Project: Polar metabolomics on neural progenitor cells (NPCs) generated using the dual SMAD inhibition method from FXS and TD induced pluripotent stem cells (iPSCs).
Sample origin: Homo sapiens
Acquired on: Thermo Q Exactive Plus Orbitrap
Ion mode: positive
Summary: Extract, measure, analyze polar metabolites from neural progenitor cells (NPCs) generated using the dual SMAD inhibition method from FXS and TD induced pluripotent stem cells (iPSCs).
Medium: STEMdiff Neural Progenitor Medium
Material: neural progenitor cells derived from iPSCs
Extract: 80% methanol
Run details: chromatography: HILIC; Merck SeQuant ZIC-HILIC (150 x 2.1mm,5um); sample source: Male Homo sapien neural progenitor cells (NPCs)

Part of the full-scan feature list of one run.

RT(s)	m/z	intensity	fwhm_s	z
739	122.060	5.5e4	52	-
739	516.426	5.5e4	16	-
739	228.196	4.6e4	48	-
739	164.107	3.9e4	13	-
740	347.142	2.9e5	17	-
740	252.163	1.7e5	17	-
740	369.150	9.0e4	14	-
740	186.912	8.1e4	55	-
740	197.154	6.5e4	85	-
740	267.159	5.7e4	95	-
740	236.149	5.3e4	10	-
740	302.966	5.1e4	55	-
740	127.076	4.5e4	7	-
742	144.927	1.3e5	53	-
742	137.854	1.2e5	14	-
742	136.294	1.1e5	23	-
742	186.944	1.0e5	33	-
742	242.999	7.9e4	71	-
742	97.065	6.4e4	68	-
742	169.122	5.7e4	21	-
742	153.066	4.3e4	50	-
742	85.040	4.2e4	10	-
742	126.078	3.9e4	11	-
743	487.213	7.8e4	14	-
743	143.048	5.8e4	96	-
743	170.081	4.2e4	11	-
743	192.102	4.0e4	26	-
744	94.066	3.2e5	27	-
744	136.295	8.5e4	11	-
744	221.017	7.4e4	83	-
744	269.247	6.4e4	43	-
744	176.143	5.5e4	11	-
744	114.128	5.3e4	10	-
744	213.148	5.0e4	17	-
744	273.189	5.0e4	105	-
746	139.078	2.8e5	23	-
746	137.063	2.8e5	7	-
746	137.056	1.9e5	19	-
746	93.057	1.2e5	19	-
746	119.061	6.4e4	20	-
746	133.076	5.7e4	29	-
746	239.106	5.2e4	7	-
747	137.088	2.1e5	10	-
747	169.095	1.0e5	9	-
747	143.118	7.0e4	46	-
747	113.060	5.6e4	106	-
747	183.149	5.2e4	72	-
747	151.075	5.1e4	10	-
749	233.149	1.1e5	19	-
749	137.855	9.6e4	23	-
749	122.097	6.5e4	155	-
749	144.077	6.0e4	69	-
749	214.253	5.8e4	128	-
749	241.179	5.1e4	16	-
749	159.100	3.7e4	7	-
750	83.061	5.2e5	7	-
750	133.080	2.6e5	10	-
750	138.091	8.0e4	34	-
750	193.108	7.6e4	80	-
750	214.099	6.9e4	102	-
750	127.050	6.5e4	79	-
750	255.097	5.9e4	26	-
750	100.025	5.6e4	11	-
750	184.133	4.9e4	43	-
750	197.117	4.4e4	11	-
750	302.196	4.1e4	14	-
752	366.040	5.7e5	19	1
752	388.022	1.8e5	7	-
752	464.004	1.0e5	10	-
752	382.014	7.9e4	17	-
752	490.152	7.6e4	13	-
752	377.229	7.1e4	271	-
752	120.056	6.1e4	14	-
752	139.050	5.1e4	159	-
752	285.200	4.9e4	21	-
753	401.050	1.3e5	14	-
753	172.146	5.6e4	182	-
753	167.118	5.5e4	11	-
753	199.108	5.0e4	160	-
754	385.072	3.5e5	17	1
754	660.172	1.5e5	9	-
754	400.054	1.1e5	7	-
754	395.166	9.2e4	9	-
754	383.129	7.7e4	9	-
754	137.054	7.7e4	9	-
754	339.103	7.3e4	7	-
754	257.153	6.8e4	11	-
754	109.065	6.0e4	69	-
754	208.170	5.3e4	23	-
754	121.076	5.3e4	106	-
754	73.902	4.7e4	9	-
756	194.045	5.1e5	11	-
756	258.061	4.9e5	10	-
756	212.055	4.2e5	11	-
756	425.140	1.7e5	9	-
756	73.903	1.7e5	9	-
756	681.097	1.3e5	10	-
756	492.182	1.0e5	10	-
756	80.518	6.7e4	9	-
756	166.050	6.0e4	10	-
756	213.094	4.6e4	14	-
756	88.096	4.1e4	29	-
757	687.111	4.2e5	11	1
757	191.103	3.7e5	20	-
757	240.050	2.2e5	11	-
757	555.147	1.5e5	14	-
757	422.036	8.2e4	11	-
757	222.040	8.0e4	9	-
757	164.093	7.0e4	54	-
757	353.119	6.9e4	7	-
757	423.031	6.7e4	13	-
757	421.181	6.7e4	9	-
757	136.112	6.4e4	125	-
757	111.044	5.9e4	149	-
757	200.128	5.9e4	46	-
757	153.066	5.6e4	21	-
757	268.045	5.1e4	9	-
757	315.272	5.1e4	29	-
757	130.123	4.3e4	13	-
759	129.102	3.3e5	26	-
759	442.023	1.2e5	17	-
759	709.089	7.8e4	11	-
759	95.050	5.9e4	40	-
759	152.107	4.6e4	6	-
759	174.131	4.2e4	14	-
760	407.054	1.6e5	19	1
760	148.110	7.7e4	19	-
760	197.154	5.6e4	19	-
762	464.018	1.1e5	20	-
762	250.051	7.7e4	85	-
762	216.123	4.9e4	26	-
762	201.123	4.1e4	20	-
763	173.128	1.3e5	24	-
763	165.077	5.4e4	17	-
763	108.081	4.4e4	23	-
764	210.108	9.6e4	17	-
764	358.200	8.0e4	11	-
764	714.974	6.8e4	13	-
764	122.060	6.1e4	19	-
764	194.154	5.1e4	22	-
764	212.085	4.3e4	7	-
766	169.095	2.8e5	13	-
766	191.077	2.1e5	17	-
766	209.075	1.1e5	19	-
766	365.105	7.9e4	121	-
766	251.135	6.3e4	24	-
766	187.181	5.1e4	19	-
766	119.040	4.3e4	23	-
766	417.376	4.0e4	26	-
767	714.809	1.2e5	14	-
767	231.069	6.3e4	17	-
767	267.059	6.3e4	19	-
767	236.164	5.0e4	19	-
767	249.067	4.9e4	10	-
767	187.108	4.7e4	49	-
767	120.089	4.2e4	16	-
767	289.053	4.1e4	10	-
767	171.142	4.0e4	10	-
767	176.093	4.0e4	13	-
769	124.053	4.1e4	17	-
770	198.001	5.9e4	23	-
772	408.272	6.4e4	43	-
772	143.049	5.3e4	26	-
772	186.008	4.8e4	26	-
772	303.921	4.3e4	20	-
772	226.180	4.2e4	12	-
773	289.041	4.7e4	12	-
773	232.170	4.1e4	16	-
773	284.294	4.0e4	20	-
774	242.999	6.1e4	142	-
776	714.725	1.2e5	16	-
776	714.891	6.9e4	13	-
776	158.922	4.2e4	10	-
777	251.185	5.7e4	9	-
777	228.196	4.4e4	13	-
779	175.110	3.4e5	23	-
779	262.907	9.2e4	95	-
779	211.169	4.4e4	10	-
779	184.133	4.1e4	7	-
779	137.107	4.0e4	20	-
779	185.154	4.0e4	40	-
779	208.170	3.4e4	10	-
780	300.891	5.0e4	20	-
780	226.936	4.0e4	11	-
782	714.559	1.4e5	16	-
782	714.641	1.2e5	34	-
782	127.123	3.3e4	11	-
783	70.066	9.5e4	16	-
783	150.103	5.5e4	22	-
783	114.128	4.8e4	16	-
783	121.101	4.4e4	14	-
783	190.050	4.2e4	19	-
783	139.098	3.5e4	20	-
784	175.125	3.5e5	24	-
784	175.137	1.0e5	24	-
784	254.092	6.7e4	21	-
784	135.067	4.8e4	36	-
784	130.123	4.3e4	49	-
786	317.047	7.3e4	30	-
786	235.057	5.7e4	17	-
786	97.065	4.9e4	70	-
786	171.102	4.9e4	14	-
786	120.089	4.5e4	20	-
786	91.030	4.3e4	6	-
786	219.983	4.0e4	19	-
786	204.123	4.0e4	9	-
786	151.076	3.6e4	13	-
787	158.092	4.9e5	30	-
787	219.083	3.3e5	26	-
787	114.103	6.9e4	29	-
787	389.345	6.0e4	36	-
787	267.159	5.1e4	42	-
787	259.075	4.6e4	19	-
789	157.108	1.1e5	30	-
789	201.135	5.3e4	17	-
789	253.096	5.3e4	24	-
789	187.181	5.3e4	60	-
789	169.086	5.2e4	29	-
789	226.123	5.1e4	57	-
789	213.094	3.9e4	14	-
790	130.098	4.4e5	31	-
790	215.223	4.8e4	46	-
790	124.052	4.0e4	11	-
790	116.082	3.7e4	10	-
792	90.092	5.6e5	14	-
792	238.115	2.3e5	26	-
792	213.075	1.2e5	19	-
792	175.134	1.1e5	14	-
792	349.230	7.9e4	11	-
792	175.193	7.5e4	24	-
792	339.041	5.7e4	11	-
792	213.148	4.5e4	44	-
792	339.029	4.3e4	19	-
793	386.206	2.1e5	16	-
793	237.081	1.5e5	24	-
793	317.060	1.1e5	23	-
793	175.104	8.4e4	30	-
793	177.126	7.3e4	31	-
793	191.092	4.4e4	6	-
793	125.060	4.2e4	29	-
793	400.244	3.6e4	10	-
794	175.127	4.8e5	29	-
794	295.078	8.2e4	24	-
794	182.118	4.9e4	39	-
794	241.065	4.1e4	14	-
794	228.123	3.9e4	10	-
794	165.102	3.7e4	9	-
794	115.076	3.6e4	20	-
796	175.143	1.3e5	13	-
796	175.131	1.2e5	21	-
796	362.211	5.0e4	11	-
796	150.066	4.8e4	40	-
796	171.157	4.3e4	131	-
796	141.077	4.2e4	10	-
796	186.008	3.9e4	14	-
797	218.139	6.4e4	34	-
797	173.997	6.3e4	33	-
797	81.070	5.3e4	69	-
797	99.044	5.0e4	39	-
797	273.189	4.8e4	34	-
797	159.100	3.3e4	17	-
797	224.164	3.2e4	10	-
799	176.252	6.0e4	27	-
799	322.993	4.6e4	13	-
799	124.053	4.1e4	23	-
800	303.921	5.3e4	85	-
800	175.046	4.7e4	14	-
800	256.984	4.6e4	29	-
800	197.154	4.1e4	9	-
800	275.175	3.9e4	7	-
800	232.169	3.6e4	7	-
802	165.070	4.5e4	49	-
802	82.066	4.5e4	26	-
803	122.060	4.8e4	16	-
803	302.966	4.7e4	13	-
803	183.975	4.4e4	17	-
803	75.094	3.4e4	11	-
805	70.066	6.8e4	6	-
805	115.050	4.9e4	6	-
805	74.099	4.6e4	11	-
805	284.295	3.6e4	10	-
806	269.247	4.5e4	21	-
806	236.164	3.9e4	13	-
806	216.123	3.9e4	19	-
807	124.112	6.0e4	69	-
807	245.136	4.9e4	11	-
807	109.065	4.1e4	14	-
807	389.345	4.1e4	7	-
809	315.272	4.6e4	30	-
809	209.117	4.4e4	20	-
810	172.146	4.5e4	16	-
810	91.030	4.3e4	36	-
810	163.033	4.1e4	22	-
810	301.932	3.5e4	9	-
812	175.098	8.7e4	13	-
812	255.232	4.1e4	16	-
812	208.170	4.1e4	24	-
812	85.040	4.0e4	34	-
813	203.007	3.4e5	176	-
813	158.922	4.4e4	49	-
815	215.154	8.0e4	36	-
815	205.004	6.8e4	135	-
815	302.196	4.1e4	16	-
816	201.973	1.7e5	164	-
816	210.149	5.8e4	62	-
816	191.093	5.0e4	26	-
816	121.076	4.0e4	24	-
816	151.112	4.0e4	40	-
816	258.170	3.8e4	20	-
816	436.342	3.5e4	13	-
817	254.175	4.0e4	13	-
817	147.055	3.2e4	9	-
819	239.932	4.8e4	17	-
819	157.086	4.5e4	12	-
819	197.117	4.2e4	17	-
819	83.050	4.1e4	30	-
819	213.148	3.8e4	11	-
820	223.173	5.5e4	65	-
820	216.123	5.1e4	23	-
820	88.096	4.4e4	33	-
822	238.180	4.9e4	70	-
822	186.008	4.8e4	52	-
822	195.974	4.4e4	45	-
822	141.077	4.1e4	36	-
822	183.149	4.0e4	59	-
822	171.138	3.9e4	45	-
822	196.126	3.9e4	56	-
822	219.989	3.6e4	10	-
822	142.142	3.5e4	9	-
823	151.075	3.4e4	14	-
823	139.098	3.0e4	7	-
825	252.163	8.5e4	17	-
825	201.123	4.8e4	83	-
825	275.175	3.9e4	23	-
825	302.966	3.8e4	14	-
826	315.272	4.4e4	55	-
826	142.098	3.7e4	29	-
826	204.123	3.5e4	14	-
828	114.128	5.1e4	60	-
828	236.149	5.0e4	46	-
828	309.094	4.6e4	59	-
828	284.294	4.2e4	20	-
829	156.991	3.2e4	19	-
830	408.272	5.6e4	144	-
830	124.052	4.8e4	48	-
830	226.180	3.9e4	10	-
832	268.212	7.2e4	17	-
832	184.133	4.5e4	145	-
832	173.129	4.4e4	65	-
832	223.154	4.1e4	26	-
833	226.123	5.1e4	16	-
833	215.223	3.9e4	10	-
833	255.232	3.5e4	7	-
835	82.066	4.9e4	17	-
835	246.170	4.3e4	24	-
835	239.932	4.2e4	24	-
835	226.904	4.0e4	32	-
835	171.142	3.9e4	13	-
835	160.181	3.8e4	29	-
835	257.967	3.1e4	10	-
836	101.035	5.0e4	178	-
836	181.097	4.1e4	32	-
836	201.112	3.2e4	13	-
838	115.050	4.3e4	16	-
838	221.023	3.6e4	14	-
838	125.096	3.5e4	12	-
839	97.085	4.8e4	33	-
839	147.055	4.7e4	45	-
839	175.131	3.9e4	43	-
840	198.124	5.3e4	45	-
840	83.050	3.5e4	9	-
842	74.099	4.9e4	16	-
842	78.956	4.4e4	17	-
842	159.100	3.7e4	27	-
843	127.050	4.9e4	186	-
843	238.167	3.2e4	10	-
845	218.139	4.2e4	46	-
845	185.154	4.1e4	60	-
845	142.142	3.9e4	35	-
845	322.993	3.2e4	17	-
846	108.081	4.6e4	46	-
848	236.164	4.5e4	30	-
848	452.881	4.0e4	13	-
848	325.143	3.7e4	13	-
849	127.123	4.2e4	55	-
849	179.990	3.1e4	19	-
851	165.071	5.0e4	78	-
851	123.117	3.9e4	14	-
851	246.170	3.9e4	26	-
851	226.180	3.5e4	9	-
851	301.932	3.0e4	9	-
852	164.107	5.3e4	171	-
852	239.106	4.1e4	14	-
853	212.085	3.8e4	23	-
853	120.024	3.6e4	10	-
855	436.342	4.1e4	32	-
855	157.086	3.5e4	37	-
855	243.178	3.5e4	13	-
856	257.967	4.1e4	7	-
856	215.223	3.9e4	10	-
